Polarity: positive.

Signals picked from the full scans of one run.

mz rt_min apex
630.884 4.18 7.1e4
636.569 4.18 7.0e4
761.472 4.18 6.9e4
635.072 4.18 6.3e4
768.448 4.18 6.2e4
637.571 4.18 5.7e4
772.048 4.18 5.3e4
642.074 4.18 5.3e4
761.680 4.18 5.2e4
771.669 4.18 4.9e4
221.638 4.18 4.7e4
643.726 4.18 1.1e5
645.729 4.18 1.1e5
771.272 4.18 1.0e5
656.906 4.18 1.0e5
780.276 4.18 9.8e4
780.074 4.18 9.4e4
652.725 4.18 8.8e4
969.600 4.18 8.5e4
653.237 4.18 8.2e4
638.232 4.18 8.1e4
650.229 4.18 8.0e4
970.336 4.18 7.8e4
645.898 4.18 7.3e4
980.603 4.18 7.2e4
770.280 4.18 7.1e4
981.344 4.18 6.8e4
653.729 4.18 6.6e4
654.725 4.18 6.5e4
642.728 4.18 6.5e4
779.290 4.18 6.4e4
639.227 4.18 6.2e4
788.679 4.18 6.2e4
659.401 4.18 5.8e4
645.075 4.18 5.7e4
647.224 4.18 5.4e4
649.580 4.18 5.3e4
649.740 4.18 4.8e4
190.119 4.18 4.1e4
784.479 4.18 4.0e4
653.070 4.19 1.1e5
788.882 4.19 9.4e4
657.730 4.19 9.1e4
797.685 4.19 8.7e4
789.083 4.19 8.1e4
658.403 4.19 8.1e4
785.476 4.19 6.8e4
657.569 4.19 6.8e4
781.474 4.19 6.3e4
787.888 4.19 6.2e4
992.854 4.19 5.9e4
799.465 4.19 5.4e4
991.367 4.19 5.2e4
561.344 4.19 5.2e4
790.461 4.19 4.8e4
553.619 4.19 4.7e4
556.343 4.19 4.0e4
797.889 4.19 8.4e4
661.233 4.19 8.3e4
806.694 4.19 7.3e4
668.086 4.19 7.1e4
788.092 4.19 6.7e4
665.730 4.19 6.6e4
660.407 4.19 6.6e4
664.905 4.19 6.5e4
659.587 4.19 6.4e4
797.491 4.19 6.4e4
664.735 4.19 6.1e4
652.412 4.19 5.7e4
815.502 4.19 5.3e4
661.405 4.19 5.1e4
798.467 4.19 4.9e4
651.062 4.19 4.8e4
572.351 4.19 4.7e4
806.895 4.19 4.5e4
659.749 4.19 4.4e4
679.919 4.19 4.2e4
661.726 4.19 4.1e4
573.350 4.19 3.9e4
668.740 4.20 8.5e4
667.916 4.20 8.5e4
675.914 4.20 8.0e4
815.296 4.20 7.8e4
667.091 4.20 7.6e4
683.245 4.20 7.5e4
673.091 4.20 6.8e4
674.916 4.20 6.8e4
680.412 4.20 6.6e4
824.102 4.20 6.3e4
796.894 4.20 6.3e4
660.585 4.20 6.2e4
674.096 4.20 6.2e4
796.695 4.20 6.0e4
578.783 4.20 5.9e4
578.647 4.20 5.7e4
581.936 4.20 5.7e4
664.092 4.20 5.7e4
806.491 4.20 5.6e4
816.288 4.20 5.5e4
588.930 4.20 5.2e4
683.098 4.20 5.2e4
671.411 4.20 5.1e4
833.505 4.20 5.0e4
673.743 4.20 5.0e4
578.933 4.20 4.8e4
669.575 4.20 4.8e4
676.893 4.20 4.5e4
802.989 4.20 3.8e4
697.093 4.20 1.1e5
690.750 4.20 9.6e4
689.105 4.20 9.1e4
681.597 4.20 8.8e4
681.764 4.20 8.5e4
679.746 4.20 7.8e4
683.414 4.20 7.7e4
678.754 4.20 7.6e4
687.751 4.20 7.3e4
824.500 4.20 7.1e4
681.415 4.20 7.1e4
674.253 4.20 6.8e4
671.597 4.20 6.5e4
587.796 4.20 6.5e4
679.097 4.20 6.4e4
672.239 4.20 6.3e4
582.636 4.20 6.0e4
581.782 4.20 5.8e4
686.263 4.20 5.7e4
823.321 4.20 5.6e4
824.296 4.20 5.5e4
814.502 4.20 5.4e4
575.083 4.20 5.0e4
591.506 4.20 4.6e4
601.343 4.20 4.4e4
586.634 4.20 4.4e4
586.795 4.20 4.3e4
585.636 4.20 4.0e4
689.762 4.21 1.1e5
588.791 4.21 7.3e4
682.258 4.21 7.3e4
690.259 4.21 6.3e4
689.269 4.21 6.0e4
697.759 4.21 5.7e4
687.099 4.21 5.7e4
693.424 4.21 5.6e4
597.800 4.21 5.3e4
696.927 4.21 5.2e4
587.650 4.21 5.1e4
686.916 4.21 5.0e4
596.949 4.21 4.9e4
593.099 4.21 4.8e4
833.302 4.21 4.4e4
700.764 4.21 4.1e4
702.406 4.21 4.1e4
688.398 4.21 4.1e4
675.415 4.21 4.1e4
598.643 4.21 4.0e4
840.932 4.21 3.0e4
689.924 4.21 1.0e5
593.796 4.21 8.2e4
600.797 4.21 8.0e4
600.948 4.21 7.7e4
597.651 4.21 7.7e4
593.946 4.21 7.1e4
600.096 4.21 6.9e4
601.647 4.21 6.8e4
696.439 4.21 6.6e4
694.256 4.21 6.5e4
587.510 4.21 6.3e4
703.776 4.21 6.2e4
606.519 4.21 6.0e4
697.927 4.21 5.9e4
696.268 4.21 5.9e4
594.794 4.21 5.4e4
604.098 4.21 5.3e4
594.507 4.21 4.9e4
708.116 4.21 4.9e4
607.650 4.21 4.8e4
601.082 4.21 4.8e4
595.214 4.21 4.7e4
701.431 4.21 4.2e4
694.108 4.21 4.1e4
841.712 4.21 4.0e4
595.364 4.21 4.0e4
604.495 4.21 3.2e4
708.932 4.21 3.1e4
711.768 4.22 9.9e4
704.433 4.22 9.3e4
612.811 4.22 7.9e4
705.260 4.22 7.2e4
599.952 4.22 6.7e4
606.377 4.22 6.6e4
704.272 4.22 6.4e4
712.102 4.22 6.3e4
703.615 4.22 6.3e4
711.117 4.22 6.3e4
603.950 4.22 6.2e4
606.941 4.22 6.1e4
607.086 4.22 6.0e4
607.796 4.22 6.0e4
607.234 4.22 6.0e4
604.646 4.22 5.9e4
613.520 4.22 5.8e4
705.431 4.22 5.7e4
604.799 4.22 5.2e4
711.276 4.22 5.2e4
716.274 4.22 4.7e4
701.604 4.22 4.6e4
606.105 4.22 4.2e4
703.963 4.22 4.1e4
709.103 4.22 4.1e4
610.377 4.22 3.8e4
610.225 4.22 3.6e4
612.666 4.23 8.9e4
619.809 4.23 8.3e4
618.963 4.23 7.8e4
612.957 4.23 7.6e4
719.109 4.23 7.0e4
603.799 4.23 6.2e4
618.816 4.23 5.8e4
611.961 4.23 5.6e4
622.809 4.23 5.5e4
612.109 4.23 5.2e4
626.101 4.23 5.2e4
718.285 4.23 5.1e4
612.523 4.23 5.0e4
615.959 4.23 4.8e4
613.804 4.23 4.7e4
605.957 4.23 4.5e4
727.445 4.23 4.4e4
616.806 4.23 4.4e4
610.956 4.23 4.3e4
725.626 4.23 4.0e4
614.231 4.23 3.9e4
615.808 4.23 3.9e4
715.608 4.23 3.8e4
624.823 4.23 3.7e4
612.257 4.23 3.7e4
619.382 4.23 3.3e4
718.124 4.23 3.0e4
619.666 4.23 8.5e4
619.107 4.23 7.5e4
625.384 4.23 6.7e4
726.451 4.23 6.6e4
719.273 4.23 6.3e4
625.116 4.23 6.2e4
727.281 4.23 5.8e4
625.242 4.23 5.5e4
632.239 4.23 5.2e4
733.950 4.23 5.2e4
625.536 4.23 5.1e4
733.132 4.23 5.0e4
619.244 4.23 4.8e4
613.660 4.23 4.8e4
622.950 4.23 4.6e4
626.807 4.23 4.6e4
626.656 4.23 4.6e4
629.115 4.23 4.2e4
618.261 4.23 4.2e4
624.682 4.23 4.1e4
719.445 4.23 4.1e4
613.232 4.23 3.9e4
725.791 4.23 3.9e4
622.114 4.23 3.6e4
606.228 4.23 3.6e4
723.775 4.23 3.0e4
622.261 4.23 2.6e4
709.754 4.23 2.5e4
868.133 4.23 2.2e4
631.816 4.24 6.9e4
630.973 4.24 5.7e4
734.128 4.24 5.5e4
625.813 4.24 5.5e4
733.784 4.24 5.5e4
630.826 4.24 4.9e4
631.967 4.24 4.8e4
644.254 4.24 4.4e4
632.388 4.24 4.3e4
632.530 4.24 4.3e4
631.121 4.24 4.2e4
734.616 4.24 4.2e4
616.380 4.24 4.0e4
631.388 4.24 4.0e4
624.537 4.24 3.9e4
740.463 4.24 3.8e4
629.813 4.24 3.5e4
632.957 4.24 3.5e4
633.103 4.24 3.4e4
742.121 4.24 3.4e4
629.956 4.24 3.3e4
627.662 4.24 3.2e4
636.367 4.24 3.1e4
639.391 4.24 3.1e4
641.961 4.24 2.6e4
755.789 4.24 2.5e4
566.851 4.24 2.3e4
620.236 4.24 2.3e4
636.516 4.24 2.3e4
637.972 4.24 6.3e4
637.829 4.24 5.9e4
644.126 4.24 5.2e4
637.272 4.24 5.0e4
638.821 4.24 4.3e4
644.973 4.24 4.1e4
644.825 4.24 4.0e4
643.974 4.24 3.9e4
637.123 4.24 3.8e4
635.541 4.24 3.4e4
748.636 4.24 3.3e4
641.669 4.24 3.1e4
649.986 4.24 3.1e4
749.295 4.24 3.0e4
740.300 4.24 2.6e4
650.832 4.24 2.4e4
567.229 4.24 2.4e4
564.470 4.24 2.0e4
658.379 4.24 2.0e4
566.474 4.25 3.2e4
650.688 4.25 3.2e4
647.978 4.25 2.9e4
656.691 4.25 2.8e4
566.602 4.25 2.8e4
748.459 4.25 2.7e4
650.397 4.25 2.6e4
582.492 4.25 2.5e4
651.399 4.25 2.4e4
639.237 4.25 2.3e4
645.521 4.25 2.3e4
755.145 4.25 2.1e4
748.292 4.25 2.1e4
656.835 4.25 3.2e4
656.983 4.25 2.8e4
662.986 4.25 2.5e4
577.478 4.25 2.4e4
575.481 4.25 2.4e4
572.100 4.25 2.2e4
587.858 4.25 2.1e4
650.133 4.25 1.9e4
655.992 4.25 1.7e4
583.481 4.25 1.6e4
576.857 4.26 2.5e4
663.840 4.26 2.4e4
587.868 4.26 2.2e4
588.487 4.26 2.2e4
669.560 4.26 2.1e4
582.622 4.26 2.0e4
580.359 4.26 1.9e4
623.563 4.26 1.5e4
586.866 4.26 1.6e4
929.218 4.26 1.6e4
675.848 4.26 1.5e4
601.343 4.26 1.3e4
599.494 4.27 1.8e4
609.873 4.27 1.5e4
669.843 4.27 1.3e4
615.724 4.27 1.2e4
786.334 4.27 9.6e3
668.742 4.27 9.6e3
605.374 4.27 9.3e3
246.241 4.27 4.0e4
601.871 4.27 1.8e4
599.254 4.27 1.6e4
616.216 4.27 1.3e4
615.729 4.27 1.1e4
700.833 4.27 1.1e4
709.636 4.27 1.1e4
692.024 4.27 1.0e4
549.774 4.27 1.0e4
638.561 4.28 1.7e4
630.233 4.28 1.2e4
691.238 4.28 1.2e4
608.556 4.28 1.1e4
622.891 4.28 1.0e4
631.719 4.28 1.0e4
709.837 4.28 9.2e3
569.498 4.28 9.0e3
744.860 4.28 8.8e3
647.803 4.28 8.7e3
653.905 4.28 7.6e3
187.126 4.28 1.1e5
683.221 4.28 1.4e4
113.963 4.28 1.1e4
565.189 4.28 1.1e4
613.531 4.28 1.0e4
617.046 4.28 9.9e3
568.786 4.28 9.9e3
660.748 4.28 9.7e3
646.563 4.28 9.5e3
727.645 4.28 9.5e3
557.847 4.28 9.5e3
665.609 4.28 9.3e3
752.670 4.28 8.7e3
675.252 4.28 8.1e3
805.495 4.28 7.8e3
701.429 4.28 7.7e3
904.553 4.28 6.6e3
601.709 4.29 2.0e4
587.035 4.29 1.9e4
595.193 4.29 1.4e4
608.385 4.29 1.3e4
565.019 4.29 1.2e4
